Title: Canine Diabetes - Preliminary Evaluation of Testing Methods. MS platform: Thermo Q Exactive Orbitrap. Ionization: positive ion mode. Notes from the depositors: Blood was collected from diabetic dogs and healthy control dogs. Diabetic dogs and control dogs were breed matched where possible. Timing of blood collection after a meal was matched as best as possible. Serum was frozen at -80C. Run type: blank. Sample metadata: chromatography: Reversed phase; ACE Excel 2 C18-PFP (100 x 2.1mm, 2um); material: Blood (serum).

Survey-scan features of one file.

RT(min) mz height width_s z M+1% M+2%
17.00 792.5886 9.1e4 16 - - -
17.00 94.0450 1.2e5 1 - - -
17.01 175.0980 3.2e5 2 - - -
17.01 152.0816 6.2e5 5 - - -
17.01 154.0973 4.0e5 3 1 9 -
17.01 97.0522 3.6e5 2 - - -
17.01 80.0494 1.8e5 6 - - -
17.01 135.0663 1.8e5 6 - - -
17.01 150.1025 1.5e5 5 - - -
17.01 86.0600 1.4e5 4 - - -
17.01 76.0393 1.2e5 2 - - -
17.01 83.0399 1.1e5 2 - - -
17.01 164.0813 1.0e5 4 - - -
17.01 75.0553 9.4e4 2 - - -
17.01 125.0940 9.4e4 2 - - -
17.02 83.0812 9.5e4 1 - - -
17.02 147.0663 2.4e5 5 - - -
17.02 127.0863 1.5e5 3 - - -
17.02 112.0869 1.2e5 3 - - -
17.02 115.0747 1.0e5 7 - - -
17.03 119.0814 2.2e5 7 - - -
17.03 200.0924 3.8e5 5 - - -
17.03 215.1160 3.7e5 6 - - -
17.03 139.0738 2.4e5 5 - - -
17.03 169.0842 1.8e5 3 - - -
17.03 118.0494 9.1e4 3 - - -
17.03 165.0893 6.4e5 4 - - -
17.03 140.0577 4.8e5 5 1 6 -
17.03 84.0443 3.8e5 6 - - -
17.03 194.1157 2.9e5 3 1 14 -
17.03 114.0681 2.8e5 3 1 6 -
17.03 109.0395 2.5e5 5 - - -
17.03 159.0661 2.5e5 6 - - -
17.03 129.0653 1.2e5 4 - - -
17.03 83.0802 1.0e5 4 - - -
17.04 108.0558 5.4e5 6 - - -
17.04 138.1023 4.4e5 5 - - -
17.04 100.0522 1.9e5 4 - - -
17.04 175.1477 9.4e4 7 - - -
17.04 150.0899 1.9e5 4 - - -
